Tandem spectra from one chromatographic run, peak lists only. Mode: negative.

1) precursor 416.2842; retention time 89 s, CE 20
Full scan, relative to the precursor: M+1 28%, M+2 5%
298.2131 100
193.1566 39
282.2487 33
254.1747 31
282.2159 26
285.1245 21
374.2816 19
209.8386 17
233.0447 16
299.2341 15
308.2569 15
275.1874 14
162.0936 12
374.2537 11

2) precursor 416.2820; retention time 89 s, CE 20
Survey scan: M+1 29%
298.2194 100
370.2338 33
254.1821 30
177.1225 27
289.9469 21
107.0388 21
277.1889 19
193.1562 18
271.2057 17
378.7386 14
282.2153 13

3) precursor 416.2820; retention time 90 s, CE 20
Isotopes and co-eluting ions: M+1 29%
416.2790 100
264.1664 77
298.2155 71
266.9573 20
314.0320 17
257.1878 16
190.9448 16
254.1957 14
327.1954 13
374.2584 13
147.0628 12
299.2267 10
275.2051 10
161.1074 9

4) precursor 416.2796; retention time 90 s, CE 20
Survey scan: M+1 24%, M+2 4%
416.2837 100
298.2154 91
299.1984 15
136.9506 15
330.2498 11
110.0974 11
408.9852 10
316.2137 9
283.2249 9
301.2183 7
299.2273 6
111.0215 6

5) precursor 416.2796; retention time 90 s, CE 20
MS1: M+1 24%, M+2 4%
298.2196 100
299.2329 29
303.0501 27
268.2076 24
166.0522 16
176.8522 14
203.1477 14
209.1867 14
301.2182 14
308.2423 14
158.9320 13
159.1123 13
165.1052 13
344.2564 13

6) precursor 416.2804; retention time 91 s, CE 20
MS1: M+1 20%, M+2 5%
416.2858 100
374.2413 38
298.2182 22
202.9929 14
281.2252 14
282.2247 14
310.2131 14
107.0354 11
372.2662 8

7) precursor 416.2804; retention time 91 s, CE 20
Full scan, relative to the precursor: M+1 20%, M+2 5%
416.2798 100
372.2905 10
298.2142 7
326.2429 5
298.2315 5
249.1816 5
296.2180 5
161.0934 4
252.1745 4
120.0763 3
275.2043 3
166.1172 3
375.2525 3
308.2325 2

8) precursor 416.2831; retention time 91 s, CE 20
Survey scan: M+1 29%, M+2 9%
416.2803 100
308.2410 6
316.2313 6
298.2281 5
282.2679 4
210.0489 4
299.2364 3
205.1604 3
298.2105 3
299.2050 3
301.2255 3
372.2740 3
210.9232 3
223.1321 3

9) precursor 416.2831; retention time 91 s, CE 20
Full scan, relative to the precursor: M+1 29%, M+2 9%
416.2811 100
298.2189 26
264.1716 13
318.9305 12
330.2488 10
299.2376 9
128.0727 8
174.1307 7
288.0569 7
207.1940 7
282.1787 6
312.2481 5
384.2812 5

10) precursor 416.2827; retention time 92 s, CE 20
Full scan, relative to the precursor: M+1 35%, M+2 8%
416.2784 100
298.2234 72
205.1576 56
324.7050 45
374.2471 26
370.2252 15
111.0441 8
282.1898 6
324.2403 6
168.9599 5
219.1651 5
261.1959 5
326.2505 5
309.9802 5

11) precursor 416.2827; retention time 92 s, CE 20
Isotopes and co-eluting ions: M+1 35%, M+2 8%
298.2155 100
416.2859 70
374.2550 47
281.2599 23
299.2371 23
268.2113 17
230.1059 16
166.1225 14
299.3362 13
278.7733 11
371.2270 10
302.2151 8
282.1823 7
386.3300 6

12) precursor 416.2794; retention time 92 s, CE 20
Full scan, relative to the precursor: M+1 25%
372.2973 100
309.2483 18
280.2048 17
144.0512 16
283.2258 13
370.2287 13
326.2520 12
317.2339 9
120.0435 8
318.8851 7
362.0656 7
294.2333 6
298.2270 6
206.2026 6

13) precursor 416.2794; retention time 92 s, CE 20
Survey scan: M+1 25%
416.2780 100
298.2332 30
280.2073 23
356.2816 18
144.0871 11
177.1340 9
298.2140 9
374.2588 9
308.2315 9
310.3156 9
164.0771 8
326.2580 8
193.1605 7
323.1414 7

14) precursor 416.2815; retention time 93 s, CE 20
416.2795 100
298.2240 49
301.2239 21
299.2165 16
166.1180 14
144.8487 13
268.2087 13
274.9008 10
142.8871 9

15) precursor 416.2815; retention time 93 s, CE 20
416.2853 100
354.2674 42
373.2910 39
298.2177 33
149.9182 22
299.2399 15
268.2207 14
240.1415 13
280.2127 11
281.2221 11
330.2387 11
265.7923 10
372.2809 10

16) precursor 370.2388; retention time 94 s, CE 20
299.2229 100
298.2182 96
352.2620 88
137.0069 57
317.3516 35

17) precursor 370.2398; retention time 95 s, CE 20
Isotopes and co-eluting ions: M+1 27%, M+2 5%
298.2235 100
370.2401 55

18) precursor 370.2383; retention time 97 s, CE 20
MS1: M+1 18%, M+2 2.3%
268.1962 100
300.9765 96
298.2237 76
348.2375 45
346.2894 41

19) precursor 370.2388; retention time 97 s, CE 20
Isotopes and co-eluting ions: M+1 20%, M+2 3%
122.9555 100
280.2198 26
298.2158 26
299.2376 15
218.2121 14
270.2159 11

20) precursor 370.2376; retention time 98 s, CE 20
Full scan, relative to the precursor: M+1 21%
117.0166 100
280.1996 66
254.1942 64
268.1957 58
282.2150 56
237.9968 38

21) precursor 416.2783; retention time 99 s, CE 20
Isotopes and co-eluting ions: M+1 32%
416.2787 100
298.2123 33
257.7927 21
370.2378 17
139.0291 14
354.2693 14
373.2917 13
348.0385 10
164.1209 10
280.2064 8
120.0766 8

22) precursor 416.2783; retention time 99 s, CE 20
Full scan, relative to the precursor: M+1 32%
416.2748 100
288.2341 20
298.2239 12
168.9074 6
107.0306 5
121.0533 5
370.2294 4
203.1549 4
211.9293 4
336.2641 4
249.1834 3

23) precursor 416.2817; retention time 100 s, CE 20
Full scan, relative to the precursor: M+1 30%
416.2769 100
298.2226 75
312.2278 17
160.8375 15
299.2037 15
299.2297 11
126.8758 7
142.8568 7
373.3015 7
301.2538 6
354.2766 6
109.0171 6
119.0427 6

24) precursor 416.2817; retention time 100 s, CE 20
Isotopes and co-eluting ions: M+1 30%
280.2108 100
371.2338 91
121.0842 65
298.2237 65
268.1999 57
205.1752 50
371.9739 49
340.2746 43
355.2953 43
371.4535 38
118.9596 37
291.2339 32
177.1363 28
289.8919 28

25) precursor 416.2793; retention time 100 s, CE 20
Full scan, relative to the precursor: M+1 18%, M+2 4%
326.9531 100
205.1661 80
298.2189 72
352.1198 69
282.1964 48
282.2257 36
355.2735 35
300.2338 33
116.0515 27
354.2704 21
136.8804 19
342.2620 17
372.2335 17
118.8811 16

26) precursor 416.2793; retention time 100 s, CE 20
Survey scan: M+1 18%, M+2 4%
300.2195 100
299.2227 83
208.1735 37
221.1973 36
264.1883 34
295.1919 33
287.2106 29
282.2144 28
298.2063 27
326.8988 20
370.2441 20
336.2764 18

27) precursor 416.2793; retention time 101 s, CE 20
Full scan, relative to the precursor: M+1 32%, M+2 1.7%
222.0611 100
416.2817 98
298.2148 97
356.2696 62
280.1996 34
308.2357 30
354.2804 30
155.0773 21
138.9510 19
372.2973 15
281.2505 13
245.1139 10
355.2812 10
182.7924 9

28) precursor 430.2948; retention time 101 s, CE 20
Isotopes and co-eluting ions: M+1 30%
430.2989 100
150.0854 14
354.2825 11
320.2374 8
370.2776 7
299.2248 5
298.2233 5
192.1558 5
255.2001 5
281.2178 4
210.0303 4
283.2246 4
385.2993 3
386.2921 3

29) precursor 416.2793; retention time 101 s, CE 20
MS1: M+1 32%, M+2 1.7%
354.2934 100
298.2289 59
299.2147 53
137.0517 47
150.0985 43
283.2245 40
372.2936 32
282.1902 31
189.8630 25
302.2411 22
298.2102 17
293.2164 17

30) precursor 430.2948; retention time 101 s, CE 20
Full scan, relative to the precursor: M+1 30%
298.2172 100
173.0751 41
296.2382 37
387.3118 35
178.1201 25
118.0669 22
179.1428 22
325.9114 20
105.0596 17
338.2477 17
325.1257 16
354.2803 16
287.2087 15
196.8204 14

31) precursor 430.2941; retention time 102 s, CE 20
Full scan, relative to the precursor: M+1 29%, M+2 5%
430.2924 100
336.2760 34
398.2844 32
299.2107 28
354.2755 23
189.1625 18
280.2145 15
386.3101 14
293.2129 10
386.3336 10
281.2011 9
149.1154 9
271.2215 9
356.2876 9

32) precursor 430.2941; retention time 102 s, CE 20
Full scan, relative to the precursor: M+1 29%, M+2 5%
298.2233 100
338.2481 95
354.2849 77
286.2007 74
385.2892 35
370.2779 29
414.2365 23
180.1357 18
386.3174 17
164.1095 14
243.1460 14
178.0810 12
284.2192 11
327.2321 11

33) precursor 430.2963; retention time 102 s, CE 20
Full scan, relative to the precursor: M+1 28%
430.2916 100
280.2142 15
298.2031 13
127.8958 11
325.2083 10
136.1205 10
275.1912 8
355.3110 7
235.1747 7
282.2191 7
338.2520 5
134.1018 5
311.1078 5
297.2130 4

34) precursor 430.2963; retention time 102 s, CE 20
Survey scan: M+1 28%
430.2968 100
353.2596 23
148.1112 18
354.2825 13
223.9673 13
224.0755 10
355.2790 10
298.2317 9
316.2092 8
308.1615 7
280.2083 7
115.0752 7
316.2348 7
193.1626 6

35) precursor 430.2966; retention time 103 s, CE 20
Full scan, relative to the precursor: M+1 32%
430.2901 100
226.0816 35
354.2850 34
280.2086 24
355.2676 22
357.2951 21
368.3060 16
255.7354 15
219.1754 14
298.2205 13
355.2973 13
150.9477 12
266.1902 11
282.2057 9

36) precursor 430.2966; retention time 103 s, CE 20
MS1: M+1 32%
430.2973 100
298.2054 73
257.1969 20
322.2172 19
386.3054 18
270.2144 17
178.0913 15
338.2489 15
301.2248 10
354.2620 9
158.9559 9
189.1234 8
355.2773 8
368.3148 7

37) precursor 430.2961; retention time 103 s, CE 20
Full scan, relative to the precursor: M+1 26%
430.3014 100
298.2144 96
354.2847 52
180.1421 29
181.1351 19
160.0544 18
298.3382 17
398.2663 15
254.1934 14
338.2501 14
342.2122 14
297.1982 13
323.2242 10
299.2229 9

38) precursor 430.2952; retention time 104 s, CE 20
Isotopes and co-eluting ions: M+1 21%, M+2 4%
430.2965 100
354.2816 20
336.2718 14
164.0506 9
340.2648 8
298.2237 5
122.0952 5
280.2043 5
338.2633 4
330.2416 4
317.8911 4
178.1194 3
386.3022 3
179.8879 3

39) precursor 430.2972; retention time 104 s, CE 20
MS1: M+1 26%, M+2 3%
430.2941 100
193.1537 59
297.2157 29
280.2162 20
361.2495 15
162.1035 14
334.2535 12
386.3262 12
299.2190 11
354.2921 11
368.3098 9
298.2245 9
177.1284 8
338.2449 8

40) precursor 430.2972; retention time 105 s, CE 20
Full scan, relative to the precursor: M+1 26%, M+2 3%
430.2921 100
221.1819 53
354.2780 17
368.2946 10
118.0603 9
282.2157 7
354.2947 7
275.1941 6
299.2190 6
336.2006 4
180.1340 3
306.1822 3
144.0443 3
221.2568 3

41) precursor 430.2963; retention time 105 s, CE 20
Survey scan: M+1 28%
281.2051 100
298.2137 68
430.2907 58
340.2498 48
385.2542 48
122.0299 46
270.2368 44
320.2444 32
300.2330 29
280.2184 27
301.2180 26
264.1786 25
355.2857 25
219.1648 21

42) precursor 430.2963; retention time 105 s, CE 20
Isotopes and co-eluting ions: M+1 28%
430.2999 100
298.2163 82
423.8709 43
205.1520 28
297.2021 23
336.2735 16
341.2046 16
162.1311 12
105.8898 10
172.0861 10
338.2514 10
284.9936 8
194.1552 8
177.1246 7

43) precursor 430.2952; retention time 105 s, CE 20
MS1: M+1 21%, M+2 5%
430.2903 100
152.9914 33
298.2324 28
148.1133 26
280.2182 21
386.2935 17
342.1466 16
173.0346 12
322.2209 12
280.2042 11
352.2560 10
177.1237 10
275.1987 9
270.2290 8

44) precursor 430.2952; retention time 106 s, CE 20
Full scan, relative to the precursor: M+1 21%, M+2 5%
298.2074 100
261.9734 39
368.2986 32
280.2117 28
195.1080 27
390.1976 18
301.2027 17
320.2526 15
205.1676 15
298.3606 14
369.2952 14
275.0224 14
299.2159 13
334.2475 13

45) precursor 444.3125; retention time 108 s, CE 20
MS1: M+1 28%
444.3163 100
283.1874 29
298.2293 29
368.3121 15
281.1769 13
271.2359 13
282.2157 12
157.0839 11
282.1980 11
268.2037 10
352.2515 10
368.2936 10
282.2306 9
191.1541 7

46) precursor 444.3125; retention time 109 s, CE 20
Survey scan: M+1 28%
444.3175 100
298.2097 74
297.2157 72
370.3228 66
368.3016 48
280.2069 37
281.1926 37
299.2223 32
375.2478 32
266.1365 27
295.1881 25
280.1847 24
368.2320 24
201.1147 20

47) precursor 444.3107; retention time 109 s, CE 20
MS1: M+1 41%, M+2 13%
255.1906 100
368.2924 59
298.2109 43
299.2157 31
280.2117 30
298.2228 23
145.0842 22
368.2555 17
120.0839 16
400.3051 14
219.1606 13
297.2017 13
216.1377 13
149.9369 12

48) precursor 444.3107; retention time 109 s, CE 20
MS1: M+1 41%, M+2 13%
444.3044 100
368.3007 30
298.2168 24
298.1989 19
369.2985 11
268.2021 8
326.1949 8
371.2738 5
219.1720 5
339.1822 5
141.0960 4
203.1622 4
150.0892 4
201.1299 3

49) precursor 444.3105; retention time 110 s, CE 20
368.3040 100
188.0310 56
298.2204 52
352.2175 19
301.2401 17
105.0555 15
254.1934 15
124.0368 15
209.0499 14
334.2757 14
350.2872 14
369.2950 13
281.1837 13
281.2008 12

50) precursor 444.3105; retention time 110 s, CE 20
444.3156 100
297.2057 65
368.2894 42
244.0297 29
147.0482 13
387.0577 9
124.1106 7
382.2829 7
205.1603 6
282.2048 6
99.9223 5
139.0614 5
400.3323 5
227.1316 5

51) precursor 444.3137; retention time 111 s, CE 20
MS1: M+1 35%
368.2995 100
298.2189 75
300.2397 60
226.1588 40
312.2025 35
280.2173 33
369.3076 31
280.1995 29
205.1589 26
401.3399 26
208.1191 23
301.2249 19
351.3012 17
386.2803 16

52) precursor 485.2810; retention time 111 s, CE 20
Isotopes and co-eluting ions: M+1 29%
485.2850 100
298.2167 22
469.2388 19
356.2168 11
254.1951 10
280.2297 8
421.3145 6
469.2679 5
423.2776 5
470.2571 4
299.2129 4
255.1866 3
142.0746 3
329.0704 3

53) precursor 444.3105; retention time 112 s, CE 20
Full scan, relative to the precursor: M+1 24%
298.2129 100
444.3082 97
368.3005 78
265.1910 29
369.2913 24
247.2014 23
203.1799 14
299.2220 13
297.2144 13
280.2131 11
287.2318 9
352.2686 9
366.2874 9
335.2608 8

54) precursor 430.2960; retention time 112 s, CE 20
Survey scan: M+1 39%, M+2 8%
430.2923 100
298.2233 51
300.2235 46
368.2952 37
386.3040 19
324.2687 19
210.9086 15
219.1853 14
325.2516 12
355.2876 12
299.2166 11
411.7059 9
336.2779 8
324.3673 7

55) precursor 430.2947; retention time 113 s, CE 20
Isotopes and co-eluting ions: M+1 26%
120.0465 100
354.2815 64
298.2188 56
368.2924 56
235.1720 52
386.3126 48
193.1596 44
316.2332 33
221.1937 32
388.2527 31
280.2184 28
179.1514 25
338.2656 25
180.1290 24

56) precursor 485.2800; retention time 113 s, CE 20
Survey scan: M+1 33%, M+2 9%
485.2760 100
298.2196 74
299.2251 33
142.0639 21
441.2873 19
356.2317 16
423.2796 8
470.2514 8
410.2007 6
235.1200 6
406.2877 6
433.4734 6
469.2431 5
442.3057 5

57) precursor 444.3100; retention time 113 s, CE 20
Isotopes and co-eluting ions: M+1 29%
444.3165 100
368.2935 56
298.2263 39
298.2450 16
350.2869 16
280.2067 12
165.1277 10
209.1011 10
312.2375 10
218.1631 9
369.2967 9
177.1336 7
188.1432 5
268.1977 5

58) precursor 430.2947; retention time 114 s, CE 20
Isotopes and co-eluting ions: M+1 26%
231.1667 100
415.8031 51
338.2460 29
368.2970 18
184.0709 16
355.2820 14
265.1922 14
293.2198 11
221.1799 10
207.1697 7
298.2254 7
415.4584 7
316.2346 7
386.3163 7

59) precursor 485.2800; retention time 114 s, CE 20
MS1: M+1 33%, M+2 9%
298.2154 100
299.2179 25
142.0641 9
217.1595 7
254.1980 7
266.1949 7
441.3057 6
219.1810 6
219.0932 5

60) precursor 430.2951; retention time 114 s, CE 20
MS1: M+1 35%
430.2935 100
298.2155 34
325.2021 23
316.2357 22
369.3040 21
344.2627 18
352.2681 18
221.1932 15
386.3042 15
368.3005 13
288.2332 12
317.2344 12
158.0574 10
354.2689 8

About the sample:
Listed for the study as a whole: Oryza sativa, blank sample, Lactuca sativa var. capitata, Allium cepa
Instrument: Waters Xevo G2 Q-Tof
Sample: tissue: spike inflorescence; organism: Zingiber mioga
Study: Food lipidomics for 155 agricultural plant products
